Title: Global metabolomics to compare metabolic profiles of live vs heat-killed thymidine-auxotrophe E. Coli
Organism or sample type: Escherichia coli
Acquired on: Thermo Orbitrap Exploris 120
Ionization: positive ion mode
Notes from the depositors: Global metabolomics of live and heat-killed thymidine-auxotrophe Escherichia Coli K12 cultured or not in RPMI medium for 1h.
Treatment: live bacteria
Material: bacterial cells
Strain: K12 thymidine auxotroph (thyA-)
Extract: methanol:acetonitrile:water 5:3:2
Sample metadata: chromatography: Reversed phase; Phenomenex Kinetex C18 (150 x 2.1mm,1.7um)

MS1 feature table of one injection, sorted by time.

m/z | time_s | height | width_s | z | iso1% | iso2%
181.996 | 2 | 1.0e5 | 2 | - | - | -
98.014 | 3 | 7.6e4 | 2 | - | - | -
112.520 | 3 | 5.1e4 | 2 | - | - | -
143.959 | 3 | 4.5e4 | 1 | - | - | -
87.004 | 3 | 8.7e5 | 5 | - | - | -
119.029 | 3 | 6.0e4 | 2 | - | - | -
68.993 | 4 | 3.6e5 | 2 | - | - | -
98.014 | 4 | 1.5e5 | 2 | - | - | -
115.964 | 4 | 1.1e5 | 4 | - | - | -
101.011 | 4 | 5.0e4 | 8 | - | - | -
81.521 | 4 | 6.5e5 | 4 | - | - | -
143.959 | 4 | 5.4e4 | 2 | - | - | -
120.037 | 4 | 3.9e4 | 1 | - | - | -
202.078 | 5 | 9.9e5 | 7 | - | - | -
98.014 | 5 | 9.3e4 | 2 | - | - | -
97.515 | 5 | 8.9e5 | 2 | - | - | -
68.993 | 5 | 3.4e5 | 6 | - | - | -
119.030 | 5 | 5.2e4 | 4 | - | - | -
98.016 | 5 | 4.5e4 | 5 | - | - | -
87.505 | 5 | 3.3e4 | 2 | - | - | -
118.528 | 6 | 4.7e5 | 2 | - | - | -
100.042 | 6 | 3.4e4 | 5 | - | - | -
112.520 | 7 | 4.7e4 | 4 | - | - | -
120.037 | 7 | 4.0e4 | 2 | - | - | -
87.004 | 7 | 8.0e5 | 2 | - | - | -
181.996 | 7 | 1.0e5 | 5 | - | - | -
98.514 | 8 | 1.2e5 | 6 | - | - | -
118.528 | 8 | 4.9e5 | 1 | - | - | -
115.964 | 8 | 1.4e5 | 4 | - | - | -
120.037 | 8 | 4.2e4 | 9 | - | - | -
101.012 | 9 | 6.3e4 | 5 | - | - | -
78.999 | 9 | 5.2e4 | 2 | - | - | -
87.004 | 10 | 7.5e5 | 1 | - | - | -
115.964 | 10 | 1.3e5 | 2 | - | - | -
143.959 | 10 | 5.9e4 | 1 | - | - | -
90.507 | 11 | 4.4e5 | 1 | - | - | -
184.986 | 11 | 4.2e5 | 10 | - | - | -
176.972 | 11 | 3.5e5 | 3 | - | - | -
79.018 | 11 | 2.9e5 | 5 | - | - | -
119.029 | 11 | 6.7e4 | 4 | - | - | -
98.016 | 11 | 4.6e4 | 3 | - | - | -
98.510 | 11 | 8.9e4 | 5 | - | - | -
70.012 | 12 | 2.4e5 | 13 | - | - | -
119.029 | 12 | 4.2e4 | 2 | - | - | -
202.078 | 12 | 1.0e6 | 2 | - | - | -
119.536 | 12 | 3.6e5 | 2 | - | - | -
68.994 | 12 | 2.7e5 | 2 | - | - | -
161.970 | 12 | 8.3e4 | 2 | - | - | -
97.515 | 13 | 8.3e5 | 6 | - | - | -
90.507 | 13 | 4.4e5 | 1 | - | - | -
112.520 | 13 | 5.7e4 | 7 | - | - | -
176.972 | 13 | 3.8e5 | 3 | - | - | -
115.964 | 13 | 1.5e5 | 6 | - | - | -
101.011 | 13 | 5.1e4 | 4 | - | - | -
115.076 | 13 | 4.7e4 | 8 | - | - | -
184.986 | 13 | 4.5e5 | 11 | - | - | -
91.027 | 13 | 7.9e4 | 1 | - | - | -
102.536 | 13 | 3.8e4 | 9 | - | - | -
303.884 | 14 | 7.9e4 | 22 | - | - | -
156.991 | 14 | 9.9e4 | 14 | - | - | -
78.999 | 14 | 4.9e4 | 12 | - | - | -
87.004 | 14 | 7.8e5 | 4 | - | - | -
88.509 | 14 | 4.9e5 | 9 | - | - | -
118.528 | 14 | 4.5e5 | 3 | - | - | -
68.993 | 14 | 2.8e5 | 2 | - | - | -
119.029 | 14 | 5.5e4 | 2 | - | - | -
100.042 | 14 | 3.5e4 | 8 | - | - | -
202.078 | 14 | 9.8e5 | 2 | - | - | -
97.515 | 14 | 8.3e5 | 1 | - | - | -
98.510 | 14 | 1.1e5 | 6 | - | - | -
101.012 | 14 | 4.9e4 | 3 | - | - | -
186.956 | 15 | 5.7e5 | 4 | - | - | -
161.970 | 15 | 8.7e4 | 9 | - | - | -
98.016 | 15 | 5.5e4 | 3 | - | - | -
91.028 | 15 | 8.7e4 | 4 | - | - | -
141.114 | 15 | 7.2e5 | 4 | - | - | -
176.972 | 15 | 3.8e5 | 2 | 1 | 4 | -
143.959 | 15 | 7.9e4 | 4 | - | - | -
119.029 | 16 | 4.6e4 | 4 | - | - | -
77.999 | 16 | 5.6e5 | 3 | - | - | -
202.078 | 16 | 9.9e5 | 3 | - | - | -
156.991 | 16 | 9.1e4 | 2 | - | - | -
143.959 | 16 | 7.4e4 | 2 | - | - | -
176.972 | 17 | 3.9e5 | 1 | 1 | 4 | -
97.515 | 17 | 7.8e5 | 3 | - | - | -
68.993 | 17 | 3.3e5 | 5 | - | - | -
236.939 | 17 | 4.7e4 | 25 | - | - | -
100.510 | 18 | 9.1e5 | 1 | - | - | -
176.972 | 18 | 4.0e5 | 1 | 1 | 4 | -
98.016 | 18 | 4.1e4 | 2 | - | - | -
120.037 | 18 | 3.5e4 | 2 | - | - | -
118.528 | 18 | 4.2e5 | 5 | - | - | -
92.504 | 19 | 3.2e4 | 23 | - | - | -
176.972 | 19 | 3.9e5 | 1 | - | - | -
98.510 | 19 | 1.1e5 | 6 | - | - | -
241.884 | 19 | 7.4e4 | 25 | - | - | -
112.519 | 19 | 4.7e4 | 2 | - | - | -
159.969 | 19 | 1.1e6 | 4 | - | - | -
82.537 | 19 | 4.8e5 | 13 | - | - | -
119.536 | 19 | 3.9e5 | 9 | - | - | -
171.993 | 19 | 2.6e5 | 9 | 1 | 6 | -
115.964 | 19 | 1.3e5 | 16 | - | - | -
149.956 | 19 | 6.4e4 | 20 | - | - | -
186.956 | 19 | 5.9e5 | 4 | - | - | -
181.996 | 19 | 8.8e4 | 7 | - | - | -
143.959 | 19 | 6.8e4 | 2 | - | - | -
98.016 | 19 | 4.4e4 | 5 | - | - | -
148.977 | 20 | 1.8e5 | 28 | - | - | -
115.075 | 20 | 4.5e4 | 7 | - | - | -
176.972 | 20 | 4.1e5 | 3 | 1 | 4 | -
119.029 | 20 | 4.3e4 | 2 | - | - | -
195.993 | 20 | 2.4e5 | 4 | - | - | -
114.972 | 20 | 3.9e4 | 21 | - | - | -
202.012 | 20 | 3.5e4 | 5 | - | - | -
158.964 | 20 | 3.1e4 | 1 | - | - | -
81.521 | 20 | 6.2e5 | 6 | - | - | -
112.520 | 20 | 5.0e4 | 4 | - | - | -
90.507 | 21 | 3.7e5 | 2 | - | - | -
97.515 | 21 | 8.0e5 | 4 | - | - | -
143.959 | 21 | 6.6e4 | 2 | - | - | -
87.004 | 22 | 7.7e5 | 7 | - | - | -
156.966 | 22 | 1.1e5 | 30 | - | - | -
68.993 | 22 | 2.6e5 | 4 | - | - | -
181.996 | 22 | 9.0e4 | 3 | - | - | -
100.510 | 23 | 7.7e5 | 2 | - | - | -
101.012 | 23 | 5.1e4 | 2 | - | - | -
97.515 | 23 | 7.3e5 | 2 | - | - | -
118.528 | 23 | 4.3e5 | 1 | - | - | -
141.114 | 23 | 7.8e5 | 9 | - | - | -
186.956 | 23 | 5.8e5 | 6 | - | - | -
176.972 | 23 | 3.9e5 | 2 | - | - | -
98.016 | 23 | 3.4e4 | 2 | - | - | -
282.910 | 23 | 1.1e5 | 25 | - | - | -
161.970 | 23 | 7.4e4 | 5 | - | - | -
143.959 | 23 | 6.6e4 | 3 | - | - | -
77.999 | 24 | 5.9e5 | 10 | - | - | -
119.029 | 24 | 4.2e4 | 4 | - | - | -
88.004 | 24 | 4.0e4 | 9 | - | - | -
81.521 | 24 | 6.2e5 | 11 | - | - | -
112.520 | 24 | 6.2e4 | 4 | - | - | -
115.075 | 24 | 4.3e4 | 4 | - | - | -
120.037 | 24 | 3.9e4 | 2 | - | - | -
176.972 | 24 | 4.3e5 | 2 | 1 | 3 | -
102.034 | 24 | 4.0e5 | 13 | - | - | -
70.013 | 24 | 2.4e5 | 6 | - | - | -
98.016 | 24 | 4.6e4 | 3 | - | - | -
79.018 | 25 | 3.5e5 | 20 | - | - | -
68.993 | 25 | 2.5e5 | 1 | - | - | -
202.078 | 25 | 1.0e6 | 10 | - | - | -
119.029 | 26 | 4.0e4 | 2 | - | - | -
87.004 | 26 | 8.0e5 | 2 | - | - | -
242.035 | 26 | 4.4e4 | 26 | - | - | -
118.528 | 26 | 4.5e5 | 4 | - | - | -
195.993 | 26 | 2.4e5 | 5 | - | - | -
68.993 | 27 | 2.3e5 | 2 | - | - | -
120.037 | 27 | 3.8e4 | 3 | - | - | -
199.013 | 27 | 3.3e4 | 25 | - | - | -
141.114 | 27 | 7.2e5 | 3 | - | - | -
143.959 | 27 | 6.6e4 | 3 | - | - | -
161.969 | 27 | 6.5e4 | 1 | - | - | -
448.291 | 27 | 3.8e4 | 15 | - | - | -
101.012 | 28 | 5.9e4 | 5 | - | - | -
176.972 | 28 | 4.0e5 | 2 | - | - | -
119.029 | 28 | 3.7e4 | 3 | - | - | -
202.078 | 29 | 1.0e6 | 6 | - | - | -
141.114 | 29 | 7.2e5 | 7 | - | - | -
91.028 | 29 | 9.2e4 | 17 | - | - | -
87.506 | 29 | 3.5e4 | 5 | - | - | -
161.970 | 29 | 6.7e4 | 6 | - | - | -
87.004 | 29 | 8.4e5 | 4 | - | - | -
68.993 | 29 | 3.1e5 | 3 | - | - | -
143.959 | 29 | 6.4e4 | 2 | - | - | -
418.054 | 29 | 3.3e4 | 1 | - | - | -
259.894 | 30 | 6.4e4 | 27 | - | - | -
120.037 | 30 | 4.8e4 | 2 | - | - | -
97.515 | 30 | 7.8e5 | 5 | - | - | -
178.991 | 30 | 1.0e5 | 19 | - | - | -
186.956 | 31 | 5.9e5 | 7 | 1 | 6 | -
202.012 | 31 | 3.3e4 | 12 | - | - | -
87.004 | 31 | 7.8e5 | 4 | - | - | -
118.528 | 31 | 4.3e5 | 8 | - | - | -
176.972 | 31 | 4.0e5 | 5 | 1 | 4 | -
68.993 | 31 | 2.5e5 | 2 | - | - | -
181.996 | 31 | 8.3e4 | 3 | - | - | -
185.985 | 31 | 4.3e4 | 17 | - | - | -
77.999 | 31 | 5.6e5 | 5 | - | - | -
82.537 | 32 | 1.1e6 | 10 | - | - | -
98.514 | 32 | 9.8e4 | 4 | - | - | -
112.520 | 32 | 4.8e4 | 5 | - | - | -
205.438 | 32 | 4.6e4 | 2 | - | - | -
227.983 | 32 | 3.7e4 | 28 | - | - | -
171.993 | 32 | 2.3e5 | 3 | - | - | -
181.996 | 32 | 8.1e4 | 2 | - | - | -
78.999 | 32 | 5.3e4 | 12 | - | - | -
100.014 | 33 | 1.4e5 | 6 | - | - | -
74.032 | 33 | 1.1e5 | 1 | - | - | -
143.959 | 33 | 7.0e4 | 3 | - | - | -
115.076 | 33 | 4.0e4 | 6 | - | - | -
90.507 | 33 | 4.5e5 | 2 | - | - | -
128.019 | 33 | 4.4e5 | 1 | 1 | 14 | 15
185.983 | 33 | 1.3e5 | 2 | - | - | -
112.006 | 33 | 4.2e4 | 2 | - | - | -
100.513 | 33 | 3.3e4 | 2 | - | - | -
100.011 | 33 | 5.5e5 | 3 | - | - | -
83.039 | 33 | 4.7e5 | 1 | - | - | -
95.044 | 33 | 3.9e5 | 2 | - | - | -
94.546 | 33 | 3.6e5 | 2 | - | - | -
103.561 | 33 | 3.4e5 | 2 | - | - | -
123.040 | 33 | 3.4e5 | 2 | 1 | 12 | 14
91.543 | 33 | 3.2e5 | 2 | - | - | -
89.107 | 33 | 2.8e5 | 3 | - | - | -
74.531 | 33 | 2.7e5 | 2 | - | - | -
94.547 | 33 | 2.0e5 | 2 | - | - | -
74.032 | 33 | 1.9e5 | 2 | - | - | -
91.006 | 33 | 1.6e5 | 2 | - | - | -
152.036 | 33 | 1.5e5 | 2 | - | - | -
169.046 | 33 | 1.4e5 | 2 | - | - | -
242.000 | 33 | 6.6e4 | 1 | - | - | -
141.051 | 33 | 6.5e4 | 2 | - | - | -
103.051 | 33 | 5.2e4 | 2 | - | - | -
244.947 | 33 | 4.9e4 | 2 | - | - | -
82.014 | 33 | 4.0e4 | 2 | - | - | -
170.066 | 33 | 3.7e4 | 2 | - | - | -
95.546 | 33 | 3.7e4 | 2 | - | - | -
92.053 | 33 | 3.5e4 | 2 | - | - | -
265.016 | 33 | 3.2e4 | 1 | - | - | -
71.029 | 33 | 7.8e5 | 2 | - | - | -
184.986 | 33 | 4.4e5 | 12 | - | - | -
70.012 | 33 | 2.8e5 | 8 | - | - | -
102.553 | 33 | 2.6e5 | 2 | - | - | -
111.519 | 33 | 1.9e5 | 2 | - | - | -
255.939 | 33 | 1.6e5 | 2 | - | - | -
74.033 | 33 | 9.7e4 | 2 | - | - | -
100.025 | 33 | 8.5e4 | 2 | - | - | -
273.949 | 33 | 8.1e4 | 2 | - | - | -
72.028 | 33 | 7.7e4 | 2 | - | - | -
84.038 | 33 | 7.4e4 | 2 | - | - | -
250.960 | 33 | 6.1e4 | 1 | - | - | -
71.529 | 33 | 5.5e4 | 2 | - | - | -
91.045 | 33 | 5.1e4 | 2 | - | - | -
157.989 | 33 | 4.7e4 | 2 | - | - | -
112.520 | 33 | 4.4e4 | 1 | - | - | -
162.967 | 33 | 4.1e4 | 2 | - | - | -
103.055 | 33 | 3.7e4 | 2 | - | - | -
296.966 | 33 | 3.7e4 | 2 | - | - | -
92.541 | 33 | 3.7e4 | 2 | - | - | -
96.553 | 33 | 3.7e4 | 2 | - | - | -
364.953 | 33 | 3.6e4 | 2 | - | - | -
77.999 | 34 | 4.6e5 | 1 | - | - | -
79.018 | 34 | 3.6e5 | 3 | - | - | -
144.957 | 34 | 5.9e4 | 2 | - | - | -
104.560 | 34 | 5.3e4 | 2 | - | - | -
103.552 | 34 | 4.4e4 | 2 | - | - | -
97.969 | 34 | 3.4e4 | 10 | - | - | -
104.061 | 34 | 3.3e4 | 2 | - | - | -
116.962 | 34 | 3.2e4 | 2 | - | - | -
182.496 | 34 | 3.2e4 | 4 | - | - | -
82.022 | 34 | 3.2e4 | 1 | - | - | -
146.165 | 34 | 1.1e6 | 2 | 1 | 8 | -
154.990 | 34 | 9.4e5 | 2 | - | - | -
94.592 | 34 | 5.1e5 | 2 | - | - | -
100.076 | 34 | 3.9e5 | 2 | - | - | -
158.003 | 34 | 3.1e5 | 17 | - | - | -
68.994 | 34 | 2.0e5 | 1 | - | - | -
72.081 | 34 | 1.9e5 | 4 | - | - | -
129.139 | 34 | 1.2e5 | 1 | - | - | -
112.112 | 34 | 5.1e4 | 2 | - | - | -
98.016 | 34 | 4.7e4 | 3 | - | - | -
65.073 | 34 | 4.5e4 | 2 | - | - | -
170.092 | 34 | 4.3e4 | 1 | - | - | -
130.086 | 34 | 9.0e5 | 1 | - | - | -
247.038 | 34 | 1.6e5 | 1 | - | - | -
298.097 | 34 | 9.4e4 | 1 | - | - | -
86.078 | 34 | 6.3e4 | 2 | - | - | -
169.095 | 34 | 8.7e5 | 1 | - | - | -
156.077 | 34 | 6.3e5 | 2 | - | - | -
204.957 | 34 | 1.8e5 | 1 | - | - | -
209.946 | 34 | 9.8e4 | 2 | - | - | -
225.915 | 34 | 8.8e4 | 2 | - | - | -
191.077 | 35 | 1.1e6 | 1 | - | - | -
304.894 | 35 | 1.0e6 | 2 | - | - | -
210.158 | 35 | 9.2e5 | 2 | 1 | 10 | -
327.052 | 35 | 5.8e5 | 1 | - | - | -
440.869 | 35 | 5.4e5 | 2 | - | - | -
372.882 | 35 | 5.3e5 | 2 | - | - | -
236.907 | 35 | 4.3e5 | 2 | - | - | -
508.857 | 35 | 4.2e5 | 2 | - | - | -
395.039 | 35 | 3.1e5 | 1 | - | - | -
272.944 | 35 | 3.0e5 | 2 | - | - | -
207.051 | 35 | 2.9e5 | 2 | - | - | -
343.026 | 35 | 1.9e5 | 1 | - | - | -
178.059 | 35 | 1.6e5 | 2 | - | - | -
288.922 | 35 | 1.5e5 | 1 | - | - | -
408.919 | 35 | 1.4e5 | 2 | - | - | -
476.907 | 35 | 1.4e5 | 2 | - | - | -
253.910 | 35 | 1.3e5 | 2 | - | - | -
340.932 | 35 | 1.3e5 | 1 | - | - | -
411.013 | 35 | 1.2e5 | 1 | - | - | -
220.934 | 35 | 1.1e5 | 2 | - | - | -
682.963 | 35 | 1.1e5 | 1 | - | - | -
612.882 | 35 | 1.0e5 | 1 | - | - | -
306.895 | 35 | 9.7e4 | 2 | - | - | -
117.102 | 35 | 8.2e4 | 2 | - | - | -
424.896 | 35 | 8.1e4 | 2 | - | - | -
275.891 | 35 | 6.5e4 | 2 | - | - | -
238.907 | 35 | 6.1e4 | 2 | - | - | -
175.119 | 35 | 8.2e5 | 2 | - | - | -
576.844 | 35 | 3.0e5 | 2 | - | - | -
456.843 | 35 | 2.7e5 | 2 | - | - | -
531.014 | 35 | 2.6e5 | 2 | - | - | -
644.832 | 35 | 2.6e5 | 2 | 1 | 22 | -
388.856 | 35 | 2.3e5 | 2 | - | - | -
600.882 | 35 | 2.1e5 | 1 | - | - | -
712.819 | 35 | 2.1e5 | 2 | - | - | -
200.041 | 35 | 1.5e5 | 2 | - | - | -
546.988 | 35 | 1.4e5 | 1 | - | - | -
479.000 | 35 | 1.2e5 | 1 | - | - | -
796.781 | 35 | 1.2e5 | 1 | - | - | -
848.794 | 35 | 1.1e5 | 1 | - | - | -
779.340 | 35 | 9.8e4 | 1 | 2 | 84 | -
851.803 | 35 | 9.4e4 | 1 | - | - | -
614.975 | 35 | 9.1e4 | 2 | - | - | -
916.782 | 35 | 8.2e4 | 1 | - | - | -
197.101 | 35 | 7.3e4 | 2 | - | - | -
609.371 | 35 | 6.8e4 | 1 | - | - | -
715.828 | 35 | 6.8e4 | 1 | - | - | -
307.830 | 35 | 6.2e4 | 1 | - | - | -
288.918 | 35 | 5.3e4 | 2 | - | - | -
922.800 | 35 | 1.1e6 | 1 | 1 | 21 | -
684.844 | 35 | 9.7e5 | 1 | 1 | 20 | -
692.831 | 35 | 9.4e5 | 1 | 1 | 29 | -
752.831 | 35 | 8.8e5 | 1 | 1 | 29 | -
760.819 | 35 | 8.8e5 | 1 | 1 | 39 | -
794.812 | 35 | 8.5e5 | 1 | 1 | 35 | -
726.825 | 35 | 8.5e5 | 1 | 1 | 35 | -
938.774 | 35 | 7.7e5 | 1 | 1 | 24 | 18
906.826 | 35 | 7.5e5 | 1 | 1 | 13 | -
828.806 | 35 | 6.8e5 | 1 | 1 | 30 | -
862.800 | 35 | 6.7e5 | 1 | 1 | 40 | -
836.793 | 35 | 6.3e5 | 1 | 1 | 33 | -
768.805 | 35 | 6.2e5 | 1 | 1 | 44 | -
642.863 | 35 | 6.1e5 | 1 | 1 | 14 | -
700.818 | 35 | 5.8e5 | 1 | 1 | 41 | -
710.851 | 35 | 5.8e5 | 1 | 1 | 27 | -
820.819 | 35 | 5.7e5 | 1 | 1 | 33 | -
778.838 | 35 | 5.6e5 | 1 | 1 | 15 | -
676.857 | 35 | 5.4e5 | 1 | 1 | 23 | -
658.837 | 35 | 5.0e5 | 1 | 1 | 35 | -
888.806 | 35 | 4.8e5 | 1 | - | - | -
744.845 | 35 | 4.8e5 | 1 | - | - | -
886.761 | 35 | 4.6e5 | 1 | - | - | -
896.793 | 35 | 4.5e5 | 1 | - | - | -
904.780 | 35 | 4.3e5 | 1 | - | - | -
742.799 | 35 | 4.1e5 | 1 | 1 | 49 | -
812.832 | 35 | 4.0e5 | 1 | 1 | 25 | -
844.780 | 35 | 3.7e5 | 1 | 1 | 35 | -
880.819 | 35 | 3.3e5 | 1 | - | - | -
846.826 | 35 | 3.0e5 | 1 | - | - | -
727.327 | 35 | 2.8e5 | 1 | 2 | 106 | -
930.787 | 35 | 2.8e5 | 1 | 2 | 67 | -
912.768 | 35 | 2.8e5 | 1 | - | - | -
608.869 | 35 | 2.7e5 | 1 | - | - | -
956.794 | 35 | 2.7e5 | 1 | - | - | -
795.314 | 35 | 2.6e5 | 1 | 2 | 119 | -
632.831 | 35 | 2.5e5 | 1 | - | - | -
736.857 | 35 | 2.5e5 | 1 | - | - | -
964.781 | 35 | 2.4e5 | 1 | - | - | -
761.320 | 35 | 2.4e5 | 1 | 2 | 144 | -
668.870 | 35 | 2.3e5 | 1 | - | - | -
784.780 | 35 | 2.3e5 | 1 | - | - | -
914.813 | 35 | 2.3e5 | 1 | - | - | -
226.132 | 35 | 2.2e5 | 2 | - | - | -
787.327 | 35 | 2.1e5 | 1 | - | - | -
693.333 | 35 | 2.1e5 | 1 | 2 | 130 | -
719.340 | 35 | 2.1e5 | 1 | - | - | -
651.352 | 35 | 2.1e5 | 1 | - | - | -
829.308 | 35 | 2.0e5 | 1 | 2 | 101 | -
821.321 | 35 | 2.0e5 | 1 | 2 | 91 | -
855.314 | 35 | 1.9e5 | 1 | 2 | 154 | -
863.301 | 35 | 1.8e5 | 1 | 2 | 149 | -
79.871 | 35 | 1.7e5 | 1 | - | - | -
753.333 | 35 | 1.7e5 | 1 | - | - | -
72.317 | 35 | 1.7e5 | 1 | - | - | -
974.814 | 35 | 1.7e5 | 1 | - | - | -
711.353 | 35 | 1.7e5 | 1 | 2 | 93 | -
948.807 | 35 | 1.6e5 | 1 | - | - | -
70.542 | 35 | 1.6e5 | 1 | - | - | -
897.295 | 35 | 1.5e5 | 1 | - | - | -
804.845 | 35 | 1.5e5 | 1 | - | - | -
834.748 | 35 | 1.5e5 | 1 | - | - | -
677.359 | 35 | 1.5e5 | 1 | 2 | 84 | -
684.797 | 35 | 1.5e5 | 1 | - | - | -
108.949 | 35 | 1.4e5 | 1 | - | - | -
78.096 | 35 | 1.3e5 | 1 | - | - | -
852.767 | 35 | 1.2e5 | 1 | - | - | -
701.320 | 35 | 1.2e5 | 1 | - | - | -
616.810 | 35 | 1.1e5 | 1 | - | - | -
441.189 | 35 | 1.1e5 | 2 | - | - | -
219.083 | 35 | 1.1e5 | 2 | - | - | -
723.816 | 35 | 1.0e5 | 1 | - | - | -
